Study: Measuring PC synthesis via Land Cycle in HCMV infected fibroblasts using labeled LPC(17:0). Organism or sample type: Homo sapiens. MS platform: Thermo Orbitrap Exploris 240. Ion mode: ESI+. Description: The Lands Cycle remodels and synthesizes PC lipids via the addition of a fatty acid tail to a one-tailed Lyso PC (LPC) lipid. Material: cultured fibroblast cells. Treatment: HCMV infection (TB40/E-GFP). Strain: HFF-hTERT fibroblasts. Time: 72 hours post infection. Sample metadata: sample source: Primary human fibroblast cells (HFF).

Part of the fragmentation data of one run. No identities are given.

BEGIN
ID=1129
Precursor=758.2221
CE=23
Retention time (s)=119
mass/charge      I(rel)
=======================
   149.0452         191
   221.0848         154
   239.0945         276
   281.0509         503
   299.0622        1000
   355.0708         472
   359.0281         358
   415.0368         438
   429.0887         574
   503.1072         625
END

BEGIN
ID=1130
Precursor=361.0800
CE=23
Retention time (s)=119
mass/charge      I(rel)
=======================
    78.0408          72
    87.9938          64
   114.0307          62
   157.9531          67
   159.9775          67
   262.9709         130
   276.9863        1000
   294.9971          75
   318.9424         123
   346.9892         137
END

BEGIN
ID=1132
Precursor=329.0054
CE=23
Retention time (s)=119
mass/charge      I(rel)
=======================
    67.9197         441
    80.9478        1000
    89.0832         522
   297.1304         823
END

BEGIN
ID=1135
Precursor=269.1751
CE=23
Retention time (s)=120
mass/charge      I(rel)
=======================
    71.9180          95
    80.9479         199
   161.1843         106
   209.1541         233
   227.1095         111
   269.1730        1000
END

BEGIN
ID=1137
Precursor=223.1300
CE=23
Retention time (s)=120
mass/charge      I(rel)
=======================
    67.0518          64
    83.0103          81
    84.9017          64
   182.9828          64
   191.1042          98
   207.0332          76
   209.0089          66
   223.1321        1000
END

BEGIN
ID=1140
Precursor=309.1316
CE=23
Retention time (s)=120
mass/charge      I(rel)
=======================
    80.9478          14
   128.0530           9
   136.0756           7
   174.0582         123
   177.1025          17
   235.0574           7
   263.1210          31
   309.1294        1000
END

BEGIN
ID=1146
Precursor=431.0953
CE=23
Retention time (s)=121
mass/charge      I(rel)
=======================
    71.0842          20
   274.0991         125
   361.0261          49
   419.8026          20
   431.0944        1000
END

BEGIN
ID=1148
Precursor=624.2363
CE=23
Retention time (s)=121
mass/charge      I(rel)
=======================
   141.8521         511
   202.0656        1000
   204.0069         435
   259.1152         503
   295.1031         539
   331.1129         552
   345.7923         450
   349.2375         426
   354.6761         432
END

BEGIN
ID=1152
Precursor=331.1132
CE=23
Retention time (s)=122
mass/charge      I(rel)
=======================
    62.9817         274
   181.0461          10
   213.0499          18
   231.0604          12
   253.1309          63
   299.1097          10
   305.1319           9
   313.1267           8
   316.9988           9
   331.1127        1000
END

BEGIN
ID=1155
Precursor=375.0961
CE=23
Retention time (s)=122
mass/charge      I(rel)
=======================
    59.0631          69
   144.0026          65
   169.8600          68
   276.9861         334
   291.0020        1000
   331.1093          99
   332.9578         136
   350.2068          80
   361.0037          97
   375.0990          85
END

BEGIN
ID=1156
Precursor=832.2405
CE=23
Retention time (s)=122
mass/charge      I(rel)
=======================
   176.2075         113
   221.0848         148
   229.0383         118
   239.0948         140
   241.9440         115
   281.0512         127
   299.0626         539
   331.1136         324
   355.0705        1000
   429.0901         216
END

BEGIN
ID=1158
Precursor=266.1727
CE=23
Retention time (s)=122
mass/charge      I(rel)
=======================
    51.5048          15
    56.5529          11
    59.4729          13
   107.0492          15
   107.3343          11
   110.5229          12
   117.2289          16
   139.3922          13
   266.1723        1000
END

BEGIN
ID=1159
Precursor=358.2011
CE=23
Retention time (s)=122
mass/charge      I(rel)
=======================
    59.8953         341
    64.0700         336
   168.0325         328
   268.2113         345
   268.8112         397
   341.9131         364
   358.2046        1000
END

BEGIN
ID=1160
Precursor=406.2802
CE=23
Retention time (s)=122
mass/charge      I(rel)
=======================
    54.0213         282
    80.9478         469
   192.0262         282
   311.8971         334
   324.6535         274
   332.9579        1000
   349.1238         346
END

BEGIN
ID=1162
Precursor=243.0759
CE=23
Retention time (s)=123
mass/charge      I(rel)
=======================
    59.9817          36
    95.9842          36
   182.0541         162
   207.0997          62
   228.9998         284
   243.0755        1000
END

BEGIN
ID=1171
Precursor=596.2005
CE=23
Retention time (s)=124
mass/charge      I(rel)
=======================
    90.0476          15
    93.1043          16
   137.9000          20
   240.2581          15
   256.1130          14
   309.1454          14
   371.6848          15
   410.1454          15
   559.9165          15
   596.1998        1000
END

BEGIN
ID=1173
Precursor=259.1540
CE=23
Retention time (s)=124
mass/charge      I(rel)
=======================
    74.0437         224
   129.0179         298
   169.1735         242
   192.1572         242
   203.1067         220
   209.9184         231
   241.1945         360
   245.0503        1000
   246.9749         835
   246.9892         250
END

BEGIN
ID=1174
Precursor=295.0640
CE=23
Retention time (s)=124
mass/charge      I(rel)
=======================
    65.0009         240
   145.0053         504
   161.9982         227
   165.1707         230
   183.9136         264
   221.1169         562
   228.1375         256
   262.9699         307
   295.0656        1000
END

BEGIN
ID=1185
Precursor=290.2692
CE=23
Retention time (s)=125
mass/charge      I(rel)
=======================
   242.2477          14
   246.9758          22
   258.9749          15
   260.9909          29
   262.9704          22
   272.9906          19
   276.9860         381
   290.2689        1000
END

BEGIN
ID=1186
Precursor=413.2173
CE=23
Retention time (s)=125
mass/charge      I(rel)
=======================
    70.8785         746
   210.0893        1000
   269.9370         925
END

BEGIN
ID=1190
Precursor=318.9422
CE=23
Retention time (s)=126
mass/charge      I(rel)
=======================
   275.0070         147
   276.9867          35
   287.0072          55
   291.0017          75
   293.0169          30
   304.9275          37
   305.0174        1000
   318.9421         394
END

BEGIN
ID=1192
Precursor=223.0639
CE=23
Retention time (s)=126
mass/charge      I(rel)
=======================
    74.9449          50
   121.0193          56
   145.8587          52
   149.9243          62
   223.0637        1000
END

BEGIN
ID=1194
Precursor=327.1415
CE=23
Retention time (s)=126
mass/charge      I(rel)
=======================
   271.0787          14
   327.1412        1000
END

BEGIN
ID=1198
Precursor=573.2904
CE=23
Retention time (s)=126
mass/charge      I(rel)
=======================
   256.7316         265
   498.9341        1000
   499.1900         305
END

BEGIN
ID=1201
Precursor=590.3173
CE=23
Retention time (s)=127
mass/charge      I(rel)
=======================
    80.9479         785
   112.9429         851
   194.8426         637
   576.9078        1000
END

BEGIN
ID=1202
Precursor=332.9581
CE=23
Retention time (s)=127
mass/charge      I(rel)
=======================
    62.9817          54
   123.8915          27
   161.9661          28
   275.0061          39
   276.9868         183
   291.0016         322
   305.0175         112
   309.0115          32
   318.9423          94
   332.9581        1000
END

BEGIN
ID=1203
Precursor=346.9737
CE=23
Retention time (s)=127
mass/charge      I(rel)
=======================
    67.8974          41
   202.0656          63
   268.9781          42
   272.9915          46
   291.0017         796
   305.0176         924
   309.0121         118
   323.0277          76
   332.9589          99
   346.9735        1000
END

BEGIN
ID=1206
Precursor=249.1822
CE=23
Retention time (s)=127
mass/charge      I(rel)
=======================
   165.0918           6
   231.1742          13
   249.1825        1000
END

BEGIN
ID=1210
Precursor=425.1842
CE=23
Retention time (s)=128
mass/charge      I(rel)
=======================
    80.9478         149
   223.0238         215
   249.0027         363
   267.0136         164
   282.9807         121
   295.0081         155
   393.0149         120
   410.9348        1000
   411.9339         142
   425.1811         168
END

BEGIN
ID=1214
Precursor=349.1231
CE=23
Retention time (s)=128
mass/charge      I(rel)
=======================
    62.9817          91
    71.9670          21
    98.0620          21
   179.0341          20
   189.0499         331
   233.0401         104
   289.1024         335
   292.9984          44
   307.0156          49
   349.1234        1000
END

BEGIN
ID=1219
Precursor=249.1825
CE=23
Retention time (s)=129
mass/charge      I(rel)
=======================
    55.0237         577
    80.9477        1000
   140.0886         747
   165.1492         674
   205.2438         711
END

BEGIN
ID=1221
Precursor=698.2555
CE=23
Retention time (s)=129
mass/charge      I(rel)
=======================
    80.9479         980
   129.1569         587
   191.1762         525
   221.0845         757
   278.8752         512
   295.1032         900
   331.1129         488
   369.1222        1000
   385.0915         518
   676.5627         554
END

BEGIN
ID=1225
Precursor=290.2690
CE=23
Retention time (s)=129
mass/charge      I(rel)
=======================
   246.9762          80
   260.9914          66
   262.9702          77
   272.9916          47
   276.9862        1000
   277.9863         116
END

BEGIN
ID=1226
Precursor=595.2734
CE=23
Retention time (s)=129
mass/charge      I(rel)
=======================
   142.9899          30
   169.9240          25
   240.1345          28
   452.0512          25
   457.5475          26
   521.1990          50
   595.2717        1000
END

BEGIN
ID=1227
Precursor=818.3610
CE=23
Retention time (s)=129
mass/charge      I(rel)
=======================
    88.0956          79
   113.0596        1000
   135.0770          81
   287.1139          72
   331.1133         194
   405.6894          74
   456.0174          75
   729.3115         139
END

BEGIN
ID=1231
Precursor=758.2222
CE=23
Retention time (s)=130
mass/charge      I(rel)
=======================
    80.9480         380
   281.0518         337
   299.0619        1000
   300.0621         538
   356.0705         320
   359.0280         387
   415.0371         354
   416.0378         392
   430.0904         597
   504.1108         649
END

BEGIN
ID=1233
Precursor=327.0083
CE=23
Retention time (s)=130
mass/charge      I(rel)
=======================
   271.0784        1000
END

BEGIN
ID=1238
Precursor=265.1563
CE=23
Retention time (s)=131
mass/charge      I(rel)
=======================
    54.0857         909
    55.9191         843
    83.9992         915
    95.0860        1000
   103.9134         828
   190.1922         927
END

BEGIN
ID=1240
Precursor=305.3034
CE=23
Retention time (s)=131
mass/charge      I(rel)
=======================
   260.9915         124
   272.9915          45
   275.0074          54
   276.9862          78
   291.0019        1000
   292.0020         125
   305.3032         370
END

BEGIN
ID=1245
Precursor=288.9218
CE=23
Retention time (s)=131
mass/charge      I(rel)
=======================
    90.9766        1000
   220.9346         575
   247.0618         318
   275.0069         613
END

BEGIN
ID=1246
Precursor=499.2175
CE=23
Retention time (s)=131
mass/charge      I(rel)
=======================
    68.9176         233
    80.9478         586
   102.8795         223
   213.7617         185
   295.0082         243
   313.0197         252
   380.2086         192
   388.8803         217
   410.9362         353
   441.0135        1000
END

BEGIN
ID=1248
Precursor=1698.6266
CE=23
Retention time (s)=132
mass/charge      I(rel)
=======================
   202.0658         310
   230.8405         228
   273.1785         237
   331.1133        1000
   332.1154         278
   442.6441         259
   495.8582         277
   557.1514         245
  1069.3295         291
  1576.2433         266
END

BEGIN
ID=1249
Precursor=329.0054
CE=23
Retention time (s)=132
mass/charge      I(rel)
=======================
    71.0954         769
    95.0872         795
    98.0969         847
   122.0254        1000
   193.2454         935
   259.3227         855
END

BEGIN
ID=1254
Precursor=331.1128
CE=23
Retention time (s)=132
mass/charge      I(rel)
=======================
    62.9817         316
    80.9478          21
   213.0499          21
   231.0604          31
   253.1305          35
   257.0398          14
   273.3427          12
   305.1308          12
   316.9984          12
   331.1127        1000
END

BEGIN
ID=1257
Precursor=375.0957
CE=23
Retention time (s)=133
mass/charge      I(rel)
=======================
    77.9891          66
    97.9473          60
   151.0076          74
   276.9857         306
   291.0019        1000
   332.9576          92
END

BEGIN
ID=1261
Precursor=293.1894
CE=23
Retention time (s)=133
mass/charge      I(rel)
=======================
   144.0036          56
   144.8446          58
   175.1352          59
   189.0495          80
   202.0889         108
   223.8951          57
   231.1715          88
   265.0385          65
   278.9832         334
   293.1897        1000
END

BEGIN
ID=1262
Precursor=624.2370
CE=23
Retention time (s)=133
mass/charge      I(rel)
=======================
    79.9948         729
    80.9479        1000
   135.1575         758
   266.7302         700
   289.8680         738
   387.9004         713
   481.0670         835
END

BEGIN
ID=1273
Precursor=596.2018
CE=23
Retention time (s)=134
mass/charge      I(rel)
=======================
    79.8982          25
   131.1291          29
   201.2531          33
   213.8353          26
   466.9896          31
   596.2004        1000
END

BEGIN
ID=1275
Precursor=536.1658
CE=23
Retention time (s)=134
mass/charge      I(rel)
=======================
   109.9704         212
   114.8943         210
   132.0166         237
   281.0494         265
   289.3492         192
   299.0620        1000
   342.8306         189
   415.0359         360
END

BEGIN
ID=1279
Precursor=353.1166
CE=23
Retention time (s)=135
mass/charge      I(rel)
=======================
   135.8857         767
   320.9425        1000
END

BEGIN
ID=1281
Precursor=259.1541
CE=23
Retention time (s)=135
mass/charge      I(rel)
=======================
    81.8928         455
   110.9431         477
   132.0501         490
   201.0706         681
   245.0514        1000
   246.9750         674
END

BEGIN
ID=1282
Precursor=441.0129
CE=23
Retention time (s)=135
mass/charge      I(rel)
=======================
    61.0125         134
    80.9478        1000
   119.0858         169
   172.8823         235
   228.9448         235
   246.9556         208
   307.0508         132
   311.1297         223
   426.9477         357
   441.0135         465
END

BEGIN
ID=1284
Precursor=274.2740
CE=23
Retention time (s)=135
mass/charge      I(rel)
=======================
    78.1083           7
   106.1117           7
   115.9356           7
   116.8666           7
   214.9171           8
   225.0131           8
   257.1516           8
   274.2740        1000
END

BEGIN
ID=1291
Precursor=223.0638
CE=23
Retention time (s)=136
mass/charge      I(rel)
=======================
    57.0699          51
    73.0648          71
    85.0648          47
   121.1015          41
   135.1165          65
   167.1431          87
   181.1594          41
   190.9298          50
   207.0331          60
   223.0637        1000
END

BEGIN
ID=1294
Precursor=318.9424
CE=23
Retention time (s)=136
mass/charge      I(rel)
=======================
    90.8916          33
   160.1048          32
   188.2224          38
   199.8989          37
   275.0067         202
   276.9870          62
   301.2166          45
   305.0173        1000
   307.7617          38
   318.9422         501
END

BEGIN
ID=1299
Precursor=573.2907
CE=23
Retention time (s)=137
mass/charge      I(rel)
=======================
    80.9477         435
   167.8037         391
   249.2428         434
   252.1315         386
   262.8525         353
   297.1569         368
   412.1920         382
   498.9339        1000
   504.9837         367
END

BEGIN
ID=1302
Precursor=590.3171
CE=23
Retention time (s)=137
mass/charge      I(rel)
=======================
   202.0891         903
   202.9274         484
   208.8512         436
   210.1839         644
   238.0618         432
   278.9697         517
   488.7045         511
   523.0421        1000
   576.9080         830
END

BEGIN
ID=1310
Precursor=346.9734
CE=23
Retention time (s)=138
mass/charge      I(rel)
=======================
   102.8929          77
   154.9823          69
   164.1725          68
   266.7129          71
   291.0020         835
   305.0172         886
   309.0140          69
   319.9570          69
   332.9570          92
   346.9731        1000
END

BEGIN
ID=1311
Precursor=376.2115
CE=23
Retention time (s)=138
mass/charge      I(rel)
=======================
    56.9989         370
    83.8817         323
   179.8398         384
   202.0658         585
   261.7390         339
   292.0025        1000
   327.1373         342
   370.8213         332
   376.2120         663
END

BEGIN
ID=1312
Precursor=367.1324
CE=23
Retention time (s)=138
mass/charge      I(rel)
=======================
    80.9477          42
    84.0714          36
   160.0427          92
   176.1434        1000
   190.0861         381
   227.8347          31
   294.1855         474
   322.1800         335
   334.9551          52
   367.1348          50
END
